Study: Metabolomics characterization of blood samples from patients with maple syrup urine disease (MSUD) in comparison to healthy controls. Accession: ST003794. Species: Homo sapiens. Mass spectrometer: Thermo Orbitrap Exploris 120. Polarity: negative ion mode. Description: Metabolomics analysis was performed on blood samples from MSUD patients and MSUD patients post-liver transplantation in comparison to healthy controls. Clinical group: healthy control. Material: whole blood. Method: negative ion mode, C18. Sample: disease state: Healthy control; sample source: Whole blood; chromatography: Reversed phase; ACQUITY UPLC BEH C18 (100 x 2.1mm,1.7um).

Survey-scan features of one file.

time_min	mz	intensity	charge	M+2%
0.53	188.0208	4.5e5	-	-
0.53	281.4482	4.2e5	-	-
0.53	168.0181	4.2e5	-	-
0.53	742.0681	4.1e5	-	-
0.53	214.0236	2.9e5	-	-
0.53	387.1145	2.4e5	-	-
0.53	499.1073	2.0e5	-	-
0.53	205.9918	2.0e5	-	-
0.53	78.9585	1.8e5	-	-
0.53	190.0179	1.7e5	-	-
0.53	249.0241	1.7e5	-	-
0.53	643.9115	7.5e4	-	-
0.54	448.0043	7.5e5	-	-
0.54	130.0510	7.2e5	-	-
0.54	209.0666	7.1e5	-	-
0.54	212.0331	6.9e5	-	-
0.54	625.9350	6.7e5	1	31
0.54	264.4739	6.5e5	-	-
0.54	508.0128	6.4e5	-	-
0.54	288.1202	5.7e5	-	-
0.54	196.0591	5.6e5	-	-
0.54	293.4859	5.6e5	-	-
0.54	168.0779	5.4e5	-	-
0.54	263.9765	5.1e5	-	-
0.54	580.0465	4.2e5	-	-
0.54	277.0510	4.0e5	-	-
0.54	401.9909	3.9e5	-	-
0.54	286.4782	3.8e5	-	-
0.54	364.1183	3.6e5	-	-
0.54	609.9610	3.5e5	-	-
0.54	159.9393	3.1e5	-	-
0.54	217.0031	3.0e5	-	-
0.54	185.0222	2.4e5	-	-
0.54	269.0130	2.3e5	-	-
0.54	187.9886	2.1e5	-	-
0.54	172.0147	2.0e5	-	-
0.54	429.0302	2.0e5	-	-
0.54	203.1038	1.8e5	-	-
0.54	134.0472	1.5e5	-	-
0.54	299.0025	8.3e5	-	-
0.54	283.0287	7.7e5	-	-
0.54	197.0223	4.7e5	-	-
0.54	217.0484	3.7e5	-	-
0.54	499.9550	3.7e5	-	-
0.54	171.0775	3.0e5	-	-
0.54	715.8011	2.7e5	-	-
0.54	173.0931	2.5e5	-	-
0.54	381.0057	2.4e5	-	-
0.54	222.0983	2.1e5	-	-
0.54	145.0506	1.9e5	-	-
0.54	396.9794	1.8e5	-	-
0.54	521.9370	1.5e5	-	-
0.54	154.9337	1.3e5	-	-
0.55	220.0826	3.4e5	-	-
0.55	267.1086	3.3e5	-	-
0.55	312.1302	2.8e5	-	-
0.55	184.0979	2.3e5	-	-
0.55	324.1301	2.2e5	-	-
0.55	340.8638	1.2e5	-	-
0.55	147.0187	1.1e5	-	-
0.55	280.1402	6.3e5	-	-
0.55	243.0623	5.2e5	-	-
0.55	215.0538	4.6e5	-	-
0.55	251.0773	3.7e5	-	-
0.55	279.0390	2.3e5	-	-
0.55	294.1195	2.0e5	-	-
0.55	335.1098	1.5e5	-	-
0.55	243.0389	1.3e5	-	-
0.55	118.0159	1.1e5	-	-
0.55	226.0697	1.0e5	-	-
0.56	135.0313	7.6e5	-	-
0.56	174.0303	5.1e5	-	-
0.56	333.0941	4.7e5	-	-
0.56	197.0680	3.9e5	-	-
0.56	190.0043	3.7e5	-	-
0.56	278.0437	3.6e5	-	-
0.56	338.9887	3.3e5	-	-
0.56	112.8961	3.1e5	-	-
0.56	221.0667	2.9e5	-	-
0.56	184.0591	2.7e5	-	-
0.56	200.0331	2.4e5	-	-
0.56	324.8899	1.8e5	-	-
0.56	156.9874	1.7e5	-	-
0.56	156.9866	1.7e5	-	-
0.56	176.0274	1.7e5	-	-
0.56	238.0252	1.6e5	-	-
0.56	332.6969	1.4e5	-	-
0.56	508.8805	1.3e5	-	-
0.56	244.0593	1.3e5	-	-
0.56	184.9857	1.3e5	-	-
0.56	218.0225	1.2e5	-	-
0.56	213.0493	1.0e5	-	-
0.56	476.9326	9.7e4	-	-
0.56	146.0823	9.4e4	-	-
0.56	335.0348	7.8e5	-	-
0.56	418.9742	5.0e5	-	-
0.56	328.1073	4.5e5	-	-
0.56	360.1301	3.7e5	-	-
0.56	353.0065	3.4e5	-	-
0.56	262.0697	3.0e5	-	-
0.56	253.9992	2.8e5	-	-
0.56	137.0357	2.6e5	-	-
0.56	364.8118	2.0e5	-	-
0.56	516.9512	1.6e5	-	-
0.56	181.0506	1.4e5	-	-
0.56	322.9952	1.4e5	-	-
0.56	440.9187	1.4e5	-	-
0.56	360.8663	1.4e5	-	-
0.56	242.7902	1.3e5	-	-
0.56	182.8345	1.3e5	-	-
0.56	428.8751	1.3e5	-	-
0.56	314.8850	1.3e5	-	-
0.56	159.9923	1.2e5	-	-
0.56	442.9167	1.1e5	-	-
0.56	134.0346	1.1e5	-	-
0.56	256.7672	9.8e4	-	-
0.56	392.9935	9.5e4	-	-
0.56	146.9831	7.1e5	-	-
0.56	118.9308	6.9e5	-	-
0.56	148.0438	5.2e5	-	-
0.56	162.9570	4.3e5	-	-
0.56	322.9554	4.1e5	-	-
0.56	296.9526	3.9e5	-	-
0.56	209.0043	3.8e5	-	-
0.56	394.9295	3.5e5	-	-
0.56	306.9815	3.4e5	-	-
0.56	329.1091	3.3e5	-	-
0.56	424.9417	3.2e5	-	-
0.56	408.9671	3.1e5	-	-
0.56	96.9601	2.0e5	-	-
0.56	329.0393	1.8e5	-	-
0.56	492.9067	1.8e5	-	-
0.56	259.0225	1.7e5	-	-
0.56	258.7643	1.7e5	-	-
0.56	230.0468	1.5e5	-	-
0.56	278.0770	1.5e5	-	-
0.56	470.8594	1.4e5	-	-
0.56	246.0208	1.3e5	-	-
0.56	280.9787	1.3e5	-	-
0.56	482.9001	1.3e5	-	-
0.56	671.0825	1.1e5	-	-
0.56	436.9460	1.1e5	-	-
0.56	274.9054	1.1e5	-	-
0.56	260.0575	1.1e5	-	-
0.56	166.8607	1.1e5	-	-
0.56	168.0278	1.1e5	-	-
0.56	112.8972	1.1e5	-	-
0.56	324.7936	1.0e5	-	-
0.56	156.0279	1.0e5	-	-
0.56	546.9647	9.6e4	-	-
0.56	241.0930	9.4e4	-	-
0.56	402.9630	8.7e4	-	-
0.56	436.9062	8.3e4	-	-
0.56	240.0806	8.1e4	-	-
0.56	417.0378	7.4e4	-	-
0.56	216.0279	7.4e4	-	-
0.56	356.9083	6.9e4	-	-
0.57	271.1035	5.9e5	-	-
0.57	305.0231	5.1e5	-	-
0.57	410.9035	4.0e5	-	-
0.57	348.9984	3.5e5	-	-
0.57	268.1039	2.0e5	-	-
0.57	404.8304	1.9e5	-	-
0.57	230.0645	1.8e5	-	-
0.57	229.0580	1.4e5	-	-
0.57	376.8404	1.3e5	-	-
0.57	298.9498	1.3e5	-	-
0.57	216.9466	1.3e5	-	-
0.57	633.1264	1.2e5	-	-
0.57	386.9541	1.2e5	-	-
0.57	213.0857	1.2e5	-	-
0.57	388.9845	1.2e5	-	-
0.57	151.0262	1.2e5	-	-
0.57	240.9921	1.1e5	-	-
0.57	311.1461	9.5e4	-	-
0.57	650.1030	8.5e4	-	-
0.57	257.9344	8.5e4	-	-
0.57	291.0835	7.1e5	-	-
0.57	352.9449	6.6e5	-	-
0.57	117.0557	5.6e5	-	-
0.57	434.9480	5.0e5	-	-
0.57	104.0353	4.1e5	-	-
0.57	384.9591	3.2e5	-	-
0.57	403.0003	3.1e5	-	-
0.57	386.8590	2.9e5	-	-
0.57	370.8848	2.2e5	-	-
0.57	284.0988	2.2e5	-	-
0.57	464.9634	2.2e5	-	-
0.57	168.9908	2.0e5	-	-
0.57	272.9082	2.0e5	-	-
0.57	376.9447	1.9e5	-	-
0.57	218.9945	1.9e5	-	-
0.57	372.8823	1.9e5	-	-
0.57	164.9540	1.8e5	-	-
0.57	313.0650	1.8e5	-	-
0.57	300.7490	1.7e5	-	-
0.57	78.9590	1.6e5	-	-
0.57	115.9207	1.6e5	-	-
0.57	198.9755	1.6e5	-	-
0.57	166.9937	1.6e5	-	-
0.57	199.0224	1.6e5	-	-
0.57	156.9950	1.5e5	-	-
0.57	166.9751	1.4e5	-	-
0.57	306.8533	1.4e5	-	-
0.57	398.8223	1.2e5	-	-
0.57	374.8408	1.2e5	-	-
0.57	186.0384	1.2e5	-	-
0.57	362.8146	1.2e5	-	-
0.57	500.8727	1.2e5	-	-
0.57	261.0381	1.1e5	-	-
0.57	229.0692	1.1e5	-	-
0.57	372.8434	1.1e5	-	-
0.57	206.0105	1.1e5	-	-
0.57	300.9082	1.1e5	-	-
0.57	257.0755	1.1e5	-	-
0.57	351.0214	9.8e4	-	-
0.57	243.0752	9.7e4	-	-
0.57	266.0759	9.4e4	-	-
0.57	354.9111	9.0e4	-	-
0.57	248.8637	8.3e4	-	-
0.57	334.6942	8.1e4	-	-
0.57	360.9707	7.9e4	-	-
0.57	253.0306	7.6e4	-	-
0.57	522.9204	7.4e4	-	-
0.58	217.0120	7.0e5	-	-
0.58	187.0014	6.8e5	-	-
0.58	312.9266	6.6e5	-	-
0.58	180.0595	5.1e5	1	-
0.58	297.1192	4.9e5	-	-
0.58	298.1144	4.0e5	-	-
0.58	157.0118	3.8e5	-	-
0.58	328.9006	3.7e5	-	-
0.58	181.0720	3.6e5	-	-
0.58	96.9221	2.9e5	-	-
0.58	325.1254	2.7e5	-	-
0.58	388.8563	2.5e5	-	-
0.58	314.9238	2.4e5	-	-
0.58	338.9691	2.3e5	-	-
0.58	373.2092	1.9e5	-	-
0.58	298.9110	1.7e5	-	-
0.58	380.9139	1.7e5	-	-
0.58	184.8316	1.4e5	-	-
0.58	402.8331	1.3e5	-	-
0.58	314.7257	1.2e5	-	-
0.58	404.9984	1.2e5	-	-
0.58	72.0172	1.1e5	-	-
0.58	500.9772	1.1e5	-	-
0.58	486.8333	1.1e5	-	-
0.58	67.2722	1.0e5	-	-
0.58	236.0210	1.0e5	-	-
0.58	352.9191	1.0e5	-	-
0.58	282.8088	9.6e4	-	-
0.58	241.9603	9.4e4	-	-
0.58	506.9445	9.4e4	-	-
0.58	344.9980	9.2e4	-	-
0.58	205.0525	9.2e4	-	-
0.58	136.9416	8.9e4	-	-
0.58	140.0116	8.7e4	-	-
0.58	322.7962	7.5e4	-	-
0.58	284.7750	6.9e4	-	-
0.58	286.9340	4.7e5	-	-
0.58	412.9011	2.6e5	-	-
0.58	174.0020	2.6e5	-	-
0.58	290.8794	2.0e5	-	-
0.58	135.0299	1.9e5	-	-
0.58	396.9270	1.7e5	-	-
0.58	325.1617	1.6e5	-	-
0.58	348.8379	1.6e5	-	-
0.58	354.9430	1.5e5	-	-
0.58	197.9400	1.4e5	-	-
0.58	410.9647	1.4e5	-	-
0.58	266.8348	1.3e5	-	-
0.58	280.8116	1.2e5	-	-
0.58	295.0843	1.2e5	-	-
0.58	257.9837	1.2e5	-	-
0.58	370.9800	1.2e5	-	-
0.58	484.8361	1.1e5	-	-
0.58	336.0368	1.1e5	-	-
0.58	340.7672	1.1e5	-	-
0.58	392.9375	9.2e4	-	-
0.58	460.9256	8.7e4	-	-
0.58	376.9634	7.8e4	-	-
0.58	255.0722	7.5e4	-	-
0.58	73.0295	7.2e4	-	-
0.59	102.9568	7.5e5	-	-
0.59	154.9283	1.8e5	-	-
0.59	318.7201	1.5e5	-	-
0.59	219.0455	1.2e5	-	-
0.59	298.7518	1.0e5	-	-
0.59	105.0193	9.3e4	-	-
0.59	172.8992	8.1e4	-	-
0.59	191.0197	7.6e4	-	-
0.59	324.9535	6.9e4	-	-
0.59	141.0203	2.7e5	-	-
0.59	316.7229	2.0e5	-	-
0.59	291.0075	2.0e5	-	-
0.59	459.8895	1.9e5	-	-
0.59	230.9234	1.7e5	-	-
0.59	181.9660	1.6e5	-	-
0.59	435.0313	9.9e4	-	-
0.59	178.0179	6.9e4	-	-
0.59	188.9996	5.9e4	-	-
0.60	186.0456	4.0e5	-	-
0.60	171.9469	2.7e5	-	-
0.60	243.9681	2.7e5	-	-
0.60	165.0404	2.1e5	-	-
0.60	443.9154	2.0e5	-	-
0.60	141.0205	1.9e5	-	-
0.60	78.9590	1.9e5	-	-
0.60	378.9557	1.4e5	-	-
0.60	368.8930	1.2e5	-	-
0.60	294.1559	1.1e5	-	-
0.60	381.0056	8.8e4	-	-
0.60	387.9549	8.6e4	-	-
0.60	314.9057	8.5e4	-	-
0.60	152.9366	6.7e4	-	-
0.60	310.1508	7.5e5	1	-
0.60	242.1010	2.1e5	-	-
0.60	190.0430	1.2e5	-	-
0.60	242.0517	1.1e5	-	-
0.60	189.0074	9.8e4	-	-
0.60	257.0628	9.0e4	-	-
0.60	362.1093	7.7e4	-	-
0.60	168.8577	7.7e4	-	-
0.60	385.9989	7.2e4	-	-
0.60	284.1068	6.9e4	-	-
0.60	204.0199	4.3e5	-	-
0.60	115.0401	2.9e5	-	-
0.60	101.9338	1.8e5	-	-
0.60	131.9443	1.4e5	-	-
0.60	206.0169	1.4e5	-	-
0.60	379.0827	7.8e4	-	-
0.60	129.0055	6.8e4	-	-
0.60	213.0492	6.3e4	-	-
0.60	152.8837	5.5e4	-	-
0.61	217.0030	3.2e5	-	-
0.61	110.9001	1.3e5	-	-
0.61	310.9343	6.4e4	-	-
0.61	164.9571	5.7e4	-	-
0.61	276.0773	3.6e5	-	-
0.61	198.0748	3.5e5	-	-
0.61	156.9949	1.5e5	-	-
0.61	197.0222	6.0e4	-	-
0.62	294.9604	1.1e5	-	-
0.62	295.1035	1.0e5	-	-
0.62	214.9240	7.2e4	-	-
0.62	212.9269	1.1e5	-	-
0.62	261.9846	8.5e4	-	-
0.62	414.9561	8.1e4	-	-
0.62	278.9864	7.9e4	-	-
0.62	242.0799	6.8e4	-	-
0.62	221.9843	6.1e4	-	-
0.63	161.0217	1.1e5	-	-
0.63	187.8847	1.1e5	-	-
0.63	415.9537	7.9e4	-	-
0.63	205.9631	7.2e4	-	-
0.63	163.8403	6.3e4	-	-
0.63	254.8846	5.8e4	-	-
0.64	177.9681	2.8e5	-	-
0.64	431.9277	7.0e4	-	-
0.64	278.9292	5.8e4	-	-
0.64	286.8898	5.3e4	-	-
0.64	124.0074	8.0e5	-	-
0.64	78.9189	7.3e5	-	-
0.64	88.0404	6.7e5	-	-
0.64	210.9314	2.8e5	-	-
0.64	181.0720	1.4e5	-	-
0.64	316.9790	1.4e5	-	-
0.64	121.0156	1.3e5	-	-
0.64	213.9263	1.1e5	-	-
0.64	186.8869	9.3e4	-	-
0.64	430.9297	5.9e4	-	-
0.64	74.9619	5.6e4	-	-
0.65	171.0280	4.5e5	-	-
0.65	211.9292	3.3e5	-	-
0.65	366.1090	3.3e5	1	44
0.65	66.0098	2.2e5	-	-
0.65	99.0063	2.4e5	-	-
0.65	333.9508	1.6e5	-	-
0.65	151.0261	6.8e4	-	-
0.65	318.9744	5.6e4	-	-
0.65	134.8946	4.3e5	-	-
0.65	138.0561	3.6e5	1	-
0.65	278.0436	1.6e5	-	-
0.65	279.0390	1.4e5	-	-
0.65	264.0280	6.4e4	-	-
0.65	184.0980	5.5e4	-	-
0.66	187.0976	4.3e5	-	-
0.66	164.0717	3.8e5	-	-
0.66	317.9769	2.0e5	-	-
0.66	332.9530	1.6e5	-	-
0.66	420.1447	7.1e4	-	-
0.66	68.0016	6.0e4	-	-
0.66	78.9189	7.1e5	-	-
0.66	148.0438	3.6e5	-	-
0.66	373.2093	2.8e5	1	-
0.66	181.0506	2.1e5	-	-
0.66	143.0714	1.7e5	-	-
0.66	152.0717	9.5e4	-	-
0.66	182.0459	7.1e4	-	-
